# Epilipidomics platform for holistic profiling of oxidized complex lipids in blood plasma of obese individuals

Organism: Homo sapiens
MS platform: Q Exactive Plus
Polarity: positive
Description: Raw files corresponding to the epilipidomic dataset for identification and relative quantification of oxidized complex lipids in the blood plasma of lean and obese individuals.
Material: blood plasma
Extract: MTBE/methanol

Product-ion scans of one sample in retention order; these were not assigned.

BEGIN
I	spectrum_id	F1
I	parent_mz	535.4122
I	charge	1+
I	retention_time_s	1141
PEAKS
"50.0301","631"
"63.9794","707"
"101.9141","684"
"162.1491","781"
"280.0349","862"
"371.6725","725"
"499.5419","986"
"525.1033","999"
END

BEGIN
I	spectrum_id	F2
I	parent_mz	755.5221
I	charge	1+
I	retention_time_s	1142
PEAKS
"60.0816","66"
"86.0969","282"
"87.1002","56"
"104.1075","31"
"124.9998","164"
"184.0731","999"
"185.0766","245"
"186.0775","110"
END

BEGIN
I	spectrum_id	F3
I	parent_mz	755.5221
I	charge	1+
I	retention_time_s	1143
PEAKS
"60.0816","62"
"86.0969","286"
"87.1002","54"
"104.1073","38"
"124.9998","173"
"184.0731","999"
"185.0766","244"
"186.0775","100"
END

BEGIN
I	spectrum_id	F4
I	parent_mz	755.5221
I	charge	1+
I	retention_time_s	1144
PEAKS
"60.0816","72"
"86.0970","273"
"87.1002","68"
"104.1074","38"
"124.9998","168"
"184.0731","999"
"185.0767","255"
"186.0774","112"
END

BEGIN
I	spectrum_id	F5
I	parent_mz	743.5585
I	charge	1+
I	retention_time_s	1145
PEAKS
"60.0818","50"
"86.0969","242"
"124.9999","108"
"184.0732","999"
"227.1992","44"
"227.8327","41"
"227.8529","70"
"266.1405","48"
"415.9559","46"
"546.6746","61"
END

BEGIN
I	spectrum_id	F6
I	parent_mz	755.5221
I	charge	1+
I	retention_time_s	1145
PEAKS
"60.0816","71"
"86.0970","296"
"87.1002","66"
"104.1073","49"
"124.9998","171"
"184.0731","999"
"185.0766","263"
"186.0776","119"
END

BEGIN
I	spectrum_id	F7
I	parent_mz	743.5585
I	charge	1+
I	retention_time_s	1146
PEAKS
"60.0815","49"
"67.0548","35"
"83.9990","31"
"86.0970","308"
"95.0578","38"
"124.9997","144"
"184.0731","999"
"227.8420","68"
"371.1164","36"
"586.8658","41"
"632.3895","36"
END

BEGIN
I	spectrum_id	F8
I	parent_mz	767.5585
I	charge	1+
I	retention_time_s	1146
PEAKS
"60.0816","66"
"86.0970","293"
"87.1003","38"
"104.1074","41"
"124.9999","180"
"184.0731","999"
"185.0766","127"
END

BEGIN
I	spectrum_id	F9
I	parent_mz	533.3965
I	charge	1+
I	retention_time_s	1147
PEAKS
"52.8140","60"
"54.1884","51"
"57.0707","100"
"58.9353","64"
"61.3205","68"
"71.3922","999"
"76.1718","60"
"97.7041","193"
"146.4085","64"
"165.3024","57"
"332.4186","58"
END

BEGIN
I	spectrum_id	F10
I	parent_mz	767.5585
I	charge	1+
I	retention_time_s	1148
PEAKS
"60.0816","57"
"86.0969","296"
"87.1002","34"
"104.1072","38"
"124.9998","180"
"184.0731","999"
"185.0768","130"
END

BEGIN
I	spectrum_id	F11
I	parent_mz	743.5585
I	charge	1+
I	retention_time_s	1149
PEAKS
"60.0816","71"
"86.0971","236"
"124.9997","144"
"184.0730","999"
"227.8483","45"
"297.7329","32"
"528.8988","31"
END

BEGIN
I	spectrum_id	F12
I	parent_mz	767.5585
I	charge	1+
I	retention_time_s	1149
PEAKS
"60.0816","64"
"86.0969","260"
"87.1002","37"
"104.1073","35"
"124.9998","166"
"184.0730","999"
"185.0767","126"
END

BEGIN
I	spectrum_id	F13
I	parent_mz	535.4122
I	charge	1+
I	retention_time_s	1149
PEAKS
"53.0530","547"
"75.0939","507"
"90.9776","513"
"128.1595","567"
"128.9376","552"
"140.0179","508"
"167.0669","999"
"266.8078","545"
"280.3511","614"
"281.8011","622"
END

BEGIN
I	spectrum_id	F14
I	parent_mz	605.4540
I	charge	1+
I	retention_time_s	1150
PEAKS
"93.9311","937"
"111.8772","908"
"327.0540","886"
"596.2553","999"
END

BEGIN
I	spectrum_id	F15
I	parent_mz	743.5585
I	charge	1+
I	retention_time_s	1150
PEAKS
"60.0817","51"
"86.0969","219"
"104.1075","42"
"124.9998","166"
"184.0730","999"
"227.8427","34"
END

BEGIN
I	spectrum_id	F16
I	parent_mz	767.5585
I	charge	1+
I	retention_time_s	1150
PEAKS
"60.0815","73"
"86.0969","288"
"87.1002","33"
"104.1073","44"
"124.9998","178"
"184.0730","999"
"185.0767","121"
END

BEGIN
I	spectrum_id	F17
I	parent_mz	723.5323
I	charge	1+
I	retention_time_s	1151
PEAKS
"60.0564","999"
"60.0814","76"
"92.9307","44"
"109.9521","47"
"227.1988","55"
"227.8669","66"
"383.1452","86"
"439.2026","47"
"495.2668","157"
"496.2656","60"
END

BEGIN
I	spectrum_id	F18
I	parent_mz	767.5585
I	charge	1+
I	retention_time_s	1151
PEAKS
"60.0816","58"
"86.0969","284"
"87.1003","32"
"104.1073","41"
"124.9998","180"
"184.0731","999"
"185.0767","121"
END

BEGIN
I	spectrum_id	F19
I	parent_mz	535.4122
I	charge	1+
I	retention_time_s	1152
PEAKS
"71.9353","346"
"95.0856","401"
"103.9069","381"
"131.1044","435"
"167.0669","999"
"218.1103","439"
"325.1139","426"
END

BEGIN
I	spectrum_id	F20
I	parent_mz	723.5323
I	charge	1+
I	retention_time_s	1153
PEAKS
"57.0707","51"
"59.0611","32"
"60.0564","999"
"60.0815","86"
"227.2009","39"
"227.8526","42"
"327.0776","94"
"383.1406","90"
"439.1999","130"
"495.2636","155"
"496.2701","42"
"551.3289","44"
END

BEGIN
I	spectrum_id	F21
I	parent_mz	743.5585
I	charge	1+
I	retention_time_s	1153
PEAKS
"60.0815","79"
"68.9679","31"
"80.9484","35"
"86.0970","289"
"124.9997","167"
"184.0730","999"
"227.2007","38"
"227.8383","60"
"314.3630","32"
"714.5334","34"
END

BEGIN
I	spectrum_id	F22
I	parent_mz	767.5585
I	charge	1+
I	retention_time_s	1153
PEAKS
"60.0816","71"
"86.0969","266"
"87.1004","40"
"104.1072","49"
"124.9998","180"
"184.0730","999"
"185.0766","124"
END

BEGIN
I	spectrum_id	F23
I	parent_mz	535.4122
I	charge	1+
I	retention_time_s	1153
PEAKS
"73.1002","412"
"159.1406","522"
"167.0680","999"
"211.2326","429"
"230.9677","403"
"275.7166","435"
"430.6523","423"
"451.3705","443"
"496.8353","518"
END

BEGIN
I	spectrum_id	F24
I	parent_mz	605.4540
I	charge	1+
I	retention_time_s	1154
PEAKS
"57.0708","999"
"412.8448","912"
"423.3482","820"
"426.9461","904"
END

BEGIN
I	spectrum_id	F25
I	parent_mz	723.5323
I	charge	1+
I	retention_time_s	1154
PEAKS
"57.0706","61"
"60.0564","999"
"60.0815","99"
"327.0767","86"
"383.1396","73"
"439.2018","112"
"495.2652","149"
"496.2663","49"
"551.3281","45"
END

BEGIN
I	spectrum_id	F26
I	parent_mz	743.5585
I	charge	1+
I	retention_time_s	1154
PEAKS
"60.0817","71"
"71.0735","35"
"80.9483","33"
"86.0970","245"
"124.9998","150"
"184.0731","999"
"185.0760","52"
"227.8580","37"
END

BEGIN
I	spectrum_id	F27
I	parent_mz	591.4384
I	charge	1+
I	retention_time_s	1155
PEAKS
"76.8874","744"
"168.0193","817"
"290.1472","999"
"301.9520","952"
END

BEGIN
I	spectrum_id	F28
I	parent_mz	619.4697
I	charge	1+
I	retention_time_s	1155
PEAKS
"276.0805","958"
"329.8704","914"
"469.1955","997"
"546.1765","999"
END

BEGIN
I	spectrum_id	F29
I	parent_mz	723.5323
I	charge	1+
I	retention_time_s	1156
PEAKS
"57.0708","44"
"60.0564","999"
"60.0815","120"
"327.0769","78"
"383.1387","91"
"439.2039","100"
"495.2661","131"
"496.2670","38"
"551.3279","39"
END

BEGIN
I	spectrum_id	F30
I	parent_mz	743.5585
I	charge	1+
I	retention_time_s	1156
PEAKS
"60.0817","51"
"86.0969","295"
"124.9998","166"
"184.0730","999"
"185.0768","91"
END

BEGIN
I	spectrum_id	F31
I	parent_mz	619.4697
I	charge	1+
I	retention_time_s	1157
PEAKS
"81.9956","722"
"89.9634","908"
"114.9963","787"
"129.0852","775"
"446.7345","948"
"505.3007","999"
END

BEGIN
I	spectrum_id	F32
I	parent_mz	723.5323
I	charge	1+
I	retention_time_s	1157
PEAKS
"57.0707","54"
"59.0612","35"
"60.0564","999"
"60.0816","100"
"327.0772","118"
"383.1431","98"
"439.2022","121"
"440.2074","37"
"495.2661","229"
"496.2665","34"
"551.3255","73"
END

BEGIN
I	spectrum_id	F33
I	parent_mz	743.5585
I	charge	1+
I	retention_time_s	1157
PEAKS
"60.0816","65"
"86.0969","290"
"87.1002","36"
"124.9998","166"
"184.0731","999"
"185.0766","110"
END

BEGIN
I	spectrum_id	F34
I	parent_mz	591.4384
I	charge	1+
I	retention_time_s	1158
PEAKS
"71.2981","999"
"90.4113","55"
"97.7026","105"
"97.7085","120"
"100.5363","56"
"109.8152","51"
"155.7968","49"
"175.8343","57"
"196.2977","52"
"308.5391","51"
"338.8810","60"
"420.7200","70"
END

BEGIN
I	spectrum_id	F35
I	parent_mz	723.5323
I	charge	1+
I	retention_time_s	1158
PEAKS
"57.0707","65"
"60.0564","999"
"60.0816","77"
"227.2009","34"
"327.0781","55"
"383.1393","98"
"439.2023","135"
"495.2650","179"
"496.2690","39"
"551.3288","40"
END

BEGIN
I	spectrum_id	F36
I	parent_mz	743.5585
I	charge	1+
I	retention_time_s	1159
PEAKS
"60.0816","60"
"86.0970","288"
"87.1002","35"
"124.9998","161"
"184.0731","999"
"185.0768","119"
END

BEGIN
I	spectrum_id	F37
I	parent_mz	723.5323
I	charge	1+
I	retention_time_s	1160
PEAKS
"57.0707","51"
"60.0564","999"
"60.0816","94"
"61.0597","31"
"89.0602","31"
"227.1997","35"
"327.0785","86"
"383.1395","69"
"439.2030","110"
"495.2643","159"
"496.2739","34"
"551.3259","31"
END

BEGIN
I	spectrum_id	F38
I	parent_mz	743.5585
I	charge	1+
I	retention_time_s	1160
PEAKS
"60.0816","60"
"86.0970","276"
"87.1002","36"
"124.9999","182"
"184.0731","999"
"185.0767","133"
END

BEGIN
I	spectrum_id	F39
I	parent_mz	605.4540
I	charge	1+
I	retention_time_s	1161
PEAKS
"101.0665","941"
"104.0778","876"
"138.1694","852"
"222.8835","792"
"303.7604","986"
"306.2653","831"
"353.8370","819"
"360.7758","999"
"376.3499","798"
"527.1275","843"
END

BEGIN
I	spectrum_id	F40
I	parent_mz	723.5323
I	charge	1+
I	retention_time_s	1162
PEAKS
"57.0707","55"
"60.0564","999"
"60.0816","85"
"61.0597","40"
"227.2005","77"
"227.8685","38"
"327.0775","104"
"383.1397","75"
"439.2043","118"
"495.2649","131"
"496.2697","41"
"551.3266","37"
END

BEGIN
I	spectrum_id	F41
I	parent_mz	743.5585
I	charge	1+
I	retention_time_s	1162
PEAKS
"60.0815","60"
"86.0970","270"
"87.1003","33"
"124.9998","171"
"184.0731","999"
"185.0766","135"
END

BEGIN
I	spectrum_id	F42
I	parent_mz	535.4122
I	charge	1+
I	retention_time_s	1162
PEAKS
"68.9040","379"
"90.9234","347"
"113.8763","380"
"167.0680","999"
"294.7279","422"
END

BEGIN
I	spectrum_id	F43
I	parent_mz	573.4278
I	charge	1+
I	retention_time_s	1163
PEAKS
"57.0708","619"
"71.0863","608"
"72.9225","429"
"81.0706","501"
"95.0859","999"
"115.8467","396"
"145.0961","483"
"221.0959","434"
"328.7986","403"
"384.3206","457"
END

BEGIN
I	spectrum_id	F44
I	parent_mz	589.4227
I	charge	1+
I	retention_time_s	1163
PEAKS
"73.0290","345"
"109.1016","345"
"221.0782","999"
END

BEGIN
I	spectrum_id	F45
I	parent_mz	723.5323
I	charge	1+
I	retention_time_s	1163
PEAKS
"57.0707","97"
"60.0564","999"
"60.0816","76"
"89.0603","36"
"227.2000","92"
"227.8726","38"
"255.2320","38"
"283.1471","32"
"327.0781","126"
"383.1405","84"
"439.2018","84"
"495.2628","177"
"496.2664","37"
"551.3259","50"
END

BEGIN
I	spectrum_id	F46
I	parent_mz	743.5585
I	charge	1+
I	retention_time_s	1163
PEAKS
"60.0816","61"
"86.0969","277"
"124.9998","167"
"184.0731","999"
"185.0766","127"
END

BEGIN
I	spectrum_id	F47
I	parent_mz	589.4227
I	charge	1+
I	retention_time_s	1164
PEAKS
"63.0019","264"
"221.0783","999"
"224.7648","307"
"273.7562","276"
"502.5751","312"
"589.4313","363"
END

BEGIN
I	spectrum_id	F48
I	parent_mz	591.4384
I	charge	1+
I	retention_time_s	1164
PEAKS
"56.9646","683"
"57.0707","999"
"74.9058","855"
"78.0885","731"
"108.1369","796"
"124.1424","949"
"125.0398","761"
"432.9148","751"
END

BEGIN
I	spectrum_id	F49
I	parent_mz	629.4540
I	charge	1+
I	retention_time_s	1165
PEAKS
"79.0385","717"
"89.0600","999"
"94.0302","865"
"350.0823","639"
"614.7194","673"
END

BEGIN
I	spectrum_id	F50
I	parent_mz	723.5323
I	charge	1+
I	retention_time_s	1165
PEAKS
"57.0707","90"
"60.0564","999"
"60.0816","81"
"61.0597","45"
"71.0862","48"
"89.0602","69"
"227.1999","164"
"227.8758","63"
"255.2314","98"
"327.0789","79"
"383.1388","60"
"439.2029","75"
"455.4708","33"
"495.2663","175"
END

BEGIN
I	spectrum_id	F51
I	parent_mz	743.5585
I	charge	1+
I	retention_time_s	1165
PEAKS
"60.0816","66"
"86.0970","290"
"87.1003","34"
"124.9998","176"
"184.0731","999"
"185.0767","136"
END

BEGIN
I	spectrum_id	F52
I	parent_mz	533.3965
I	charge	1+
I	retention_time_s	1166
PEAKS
"52.1359","53"
"53.7979","54"
"56.9582","62"
"71.3995","999"
"97.7079","168"
"116.1618","60"
"127.6918","68"
"355.4790","64"
"409.8119","65"
END

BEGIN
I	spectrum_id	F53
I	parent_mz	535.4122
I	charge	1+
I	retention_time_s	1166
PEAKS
"67.9392","210"
"85.8891","217"
"95.0860","359"
"167.0677","999"
"468.2022","277"
"497.3383","241"
END

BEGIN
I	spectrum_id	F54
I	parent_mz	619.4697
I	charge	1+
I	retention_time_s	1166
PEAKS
"70.9301","959"
"97.8745","806"
"159.9154","896"
"168.8639","903"
"219.1547","865"
"328.9752","999"
END

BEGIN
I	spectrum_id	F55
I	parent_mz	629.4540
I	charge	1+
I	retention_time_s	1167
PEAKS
"54.0427","820"
"75.0479","810"
"109.9846","938"
"193.1008","825"
"212.9817","923"
"491.4637","999"
END

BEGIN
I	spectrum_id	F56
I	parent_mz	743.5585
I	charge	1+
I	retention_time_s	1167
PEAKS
"60.0816","55"
"86.0970","253"
"87.1000","30"
"124.9998","148"
"184.0731","999"
"185.0766","133"
END

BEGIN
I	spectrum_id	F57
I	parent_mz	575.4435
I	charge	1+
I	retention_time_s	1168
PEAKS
"69.0708","67"
"71.3208","999"
"94.4849","58"
"97.7038","148"
"97.7097","122"
"104.8087","54"
"119.2677","55"
"132.1729","55"
"137.7386","64"
"155.9389","55"
"235.5483","56"
END

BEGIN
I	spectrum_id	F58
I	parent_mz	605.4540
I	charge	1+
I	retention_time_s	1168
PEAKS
"71.9205","969"
"77.9329","902"
"124.0570","941"
"360.9753","999"
END

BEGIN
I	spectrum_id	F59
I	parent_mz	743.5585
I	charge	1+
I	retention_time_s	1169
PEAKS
"60.0816","48"
"86.0969","255"
"124.9998","165"
"184.0731","999"
"185.0767","124"
END

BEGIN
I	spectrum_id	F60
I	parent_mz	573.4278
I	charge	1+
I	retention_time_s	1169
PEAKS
"61.0565","524"
"71.0861","999"
"102.9773","541"
"141.0253","570"
"168.9198","521"
END

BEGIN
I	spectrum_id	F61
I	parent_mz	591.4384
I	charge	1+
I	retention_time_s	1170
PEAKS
"57.0707","630"
"71.0862","941"
"81.0705","548"
"95.0859","999"
"180.2306","494"
"244.9638","480"
"411.1958","600"
"538.4414","498"
END

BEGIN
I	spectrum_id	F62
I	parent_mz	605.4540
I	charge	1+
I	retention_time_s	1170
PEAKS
"61.8874","772"
"125.1180","762"
"127.0185","772"
"165.1839","834"
"289.0081","795"
"316.7260","758"
"317.3453","871"
"361.0911","999"
END

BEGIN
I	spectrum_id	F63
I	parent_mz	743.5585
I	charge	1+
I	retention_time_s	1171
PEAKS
"60.0816","62"
"86.0970","308"
"87.1004","33"
"124.9998","185"
"184.0731","999"
"185.0768","156"
END

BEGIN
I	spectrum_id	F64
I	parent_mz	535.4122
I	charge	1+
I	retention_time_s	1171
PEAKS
"72.9228","963"
"246.7742","909"
"282.7155","999"
"509.6814","953"
END

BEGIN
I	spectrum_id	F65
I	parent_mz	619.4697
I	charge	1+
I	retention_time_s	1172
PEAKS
"51.3225","55"
"60.6765","59"
"64.4332","51"
"67.2499","45"
"71.2775","999"
"85.3647","52"
"95.0861","48"
"97.1868","51"
"97.7029","125"
"97.7095","105"
"164.4599","55"
"310.9023","61"
END

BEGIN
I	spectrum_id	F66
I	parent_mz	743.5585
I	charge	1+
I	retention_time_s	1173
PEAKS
"60.0816","60"
"86.0969","250"
"87.1002","33"
"124.9998","157"
"184.0730","999"
"185.0765","152"
END

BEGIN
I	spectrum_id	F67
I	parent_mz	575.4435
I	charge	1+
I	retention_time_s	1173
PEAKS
"69.0706","999"
"302.0499","753"
"396.4467","741"
"523.7646","822"
END

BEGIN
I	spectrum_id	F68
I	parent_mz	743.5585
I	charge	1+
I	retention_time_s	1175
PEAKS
"60.0815","61"
"86.0970","276"
"87.1002","38"
"124.9998","178"
"184.0730","999"
"185.0765","124"
END

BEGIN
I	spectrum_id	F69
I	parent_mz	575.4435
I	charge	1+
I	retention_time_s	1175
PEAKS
"55.0550","546"
"67.0550","736"
"81.0705","999"
"85.0621","591"
"93.0700","585"
"95.0861","749"
"99.0569","646"
"109.1002","635"
"113.8863","580"
"316.9528","665"
"529.0191","618"
"536.8570","580"
END

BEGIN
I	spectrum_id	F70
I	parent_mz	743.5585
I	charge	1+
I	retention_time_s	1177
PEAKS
"60.0816","55"
"71.0736","30"
"86.0968","246"
"87.1003","47"
"124.9998","166"
"184.0730","999"
"185.0766","111"
END

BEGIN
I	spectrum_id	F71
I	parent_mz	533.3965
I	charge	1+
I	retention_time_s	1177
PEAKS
"55.0187","999"
"56.0221","99"
"57.0706","89"
"71.0863","34"
"73.0291","106"
"89.0060","426"
"90.0094","61"
"115.0214","246"
"116.0244","47"
"143.0160","623"
"144.0194","169"
"161.0268","40"
"263.1641","186"
END

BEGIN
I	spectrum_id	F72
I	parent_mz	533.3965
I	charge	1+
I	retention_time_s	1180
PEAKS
"55.0187","999"
"56.0220","137"
"57.0707","138"
"71.0861","42"
"73.0291","65"
"89.0060","440"
"90.0093","48"
"115.0214","284"
"116.0249","53"
"143.0160","654"
"144.0192","161"
"263.1635","332"
"281.1740","44"
END

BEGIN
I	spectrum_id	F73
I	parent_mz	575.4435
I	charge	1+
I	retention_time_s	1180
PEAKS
"81.0705","999"
"81.9120","640"
"95.0859","850"
"114.8874","705"
"239.0981","610"
"276.1080","713"
"438.6878","918"
"542.3568","767"
END

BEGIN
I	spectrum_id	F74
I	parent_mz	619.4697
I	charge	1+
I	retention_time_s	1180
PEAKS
"52.8235","46"
"71.2794","999"
"83.0859","65"
"97.7019","117"
"97.7086","182"
"109.7639","54"
"131.1835","54"
"278.5655","53"
"491.5099","58"
END

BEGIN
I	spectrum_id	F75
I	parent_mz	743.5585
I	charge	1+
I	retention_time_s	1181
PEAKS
"60.0815","89"
"86.0969","300"
"104.1073","49"
"124.9999","142"
"184.0730","999"
"185.0764","181"
"227.8707","78"
"314.9803","40"
"351.8638","39"
"392.1823","39"
"523.4670","52"
"592.7050","50"
END

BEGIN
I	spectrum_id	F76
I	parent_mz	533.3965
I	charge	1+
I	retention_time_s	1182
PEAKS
"55.0187","999"
"56.0220","102"
"57.0706","123"
"71.0861","31"
"73.0290","140"
"89.0060","536"
"90.0095","56"
"115.0214","308"
"116.0247","50"
"143.0159","688"
"144.0193","160"
"161.0265","35"
"263.1637","323"
"281.1737","39"
END

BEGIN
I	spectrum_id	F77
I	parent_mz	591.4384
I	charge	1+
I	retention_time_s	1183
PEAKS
"55.0551","674"
"57.0708","624"
"69.0706","814"
"81.0706","739"
"83.0864","699"
"95.0860","999"
"109.1018","562"
"115.0466","496"
"146.1740","458"
"454.3802","564"
"490.7087","579"
"506.2709","528"
END

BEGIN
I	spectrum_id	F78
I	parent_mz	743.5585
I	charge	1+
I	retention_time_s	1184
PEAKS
"86.0971","213"
"124.9999","109"
"173.9709","42"
"184.0731","999"
"185.0765","150"
"227.9535","82"
"338.7246","46"
"506.4039","48"
"534.6127","56"
"539.3644","46"
"739.0654","58"
"743.5682","63"
END

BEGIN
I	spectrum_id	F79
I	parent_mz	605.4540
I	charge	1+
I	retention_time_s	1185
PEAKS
"222.7635","901"
"284.2169","937"
"320.3918","999"
"387.2867","933"
"485.2609","989"
END

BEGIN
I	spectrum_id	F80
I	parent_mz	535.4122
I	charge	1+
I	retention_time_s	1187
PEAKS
"55.0186","999"
"220.9718","730"
"254.1136","779"
"261.7499","817"
"472.8323","748"
END

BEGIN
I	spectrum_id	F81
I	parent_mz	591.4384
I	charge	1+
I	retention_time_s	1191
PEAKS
"83.0864","971"
"109.1019","921"
"109.1107","733"
"123.9429","999"
"330.1328","944"
"398.4843","939"
END

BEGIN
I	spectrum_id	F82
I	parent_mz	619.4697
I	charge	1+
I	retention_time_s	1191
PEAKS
"69.0704","691"
"86.9085","798"
"295.0610","798"
"327.6882","999"
"475.6501","853"
"586.2908","833"
"586.3817","793"
END

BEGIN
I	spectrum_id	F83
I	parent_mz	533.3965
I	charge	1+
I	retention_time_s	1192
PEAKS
"55.0187","862"
"57.0707","351"
"62.0474","134"
"71.0601","143"
"89.0062","312"
"143.0157","522"
"193.1646","144"
"263.1641","999"
"503.7550","147"
END

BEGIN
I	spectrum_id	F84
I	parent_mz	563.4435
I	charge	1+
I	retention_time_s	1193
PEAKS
"57.0708","992"
"69.0707","694"
"209.1180","999"
"228.8185","519"
"397.8119","579"
"550.0572","619"
END

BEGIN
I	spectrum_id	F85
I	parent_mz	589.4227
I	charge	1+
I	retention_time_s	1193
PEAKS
"52.5539","51"
"67.5516","49"
"71.3235","999"
"97.7066","235"
"116.1004","57"
"141.4545","62"
"193.4037","53"
"207.9551","64"
END

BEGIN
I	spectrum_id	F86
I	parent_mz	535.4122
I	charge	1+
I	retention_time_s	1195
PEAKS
"63.4211","55"
"63.4395","53"
"67.0548","59"
"71.3605","999"
"97.7026","117"
"97.7083","165"
"118.3224","64"
"195.0850","60"
"249.2137","55"
END

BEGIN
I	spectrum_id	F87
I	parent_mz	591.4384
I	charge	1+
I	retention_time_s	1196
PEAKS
"52.9028","738"
"57.0707","809"
"109.1016","936"
"109.9610","828"
"313.0195","919"
"382.8288","999"
"553.0682","815"
END

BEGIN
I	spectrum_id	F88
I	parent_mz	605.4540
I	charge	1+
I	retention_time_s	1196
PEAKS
"57.0707","902"
"69.0705","999"
"71.0861","434"
"95.0860","657"
"205.1364","476"
"238.2613","432"
"518.8811","481"
END

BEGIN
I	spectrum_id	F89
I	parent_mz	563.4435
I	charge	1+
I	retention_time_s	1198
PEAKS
"57.0504","536"
"57.0708","759"
"95.0861","999"
"134.1026","660"
"183.8993","664"
"191.1059","619"
"209.1172","999"
"392.8618","653"
"425.1189","614"
"491.1483","700"
END

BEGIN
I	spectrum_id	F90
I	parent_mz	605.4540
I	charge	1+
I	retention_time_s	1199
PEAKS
"55.0549","432"
"57.0707","999"
"69.0704","567"
"83.0863","628"
"95.0858","709"
"108.9472","558"
"109.1011","491"
"151.8582","510"
END

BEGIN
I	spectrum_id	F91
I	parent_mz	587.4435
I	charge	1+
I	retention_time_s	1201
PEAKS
"56.7912","57"
"58.4577","57"
"61.8196","48"
"68.5631","49"
"68.9046","46"
"71.3267","999"
"74.8060","48"
"75.6788","56"
"97.7091","155"
"162.0075","57"
"362.9299","59"
END
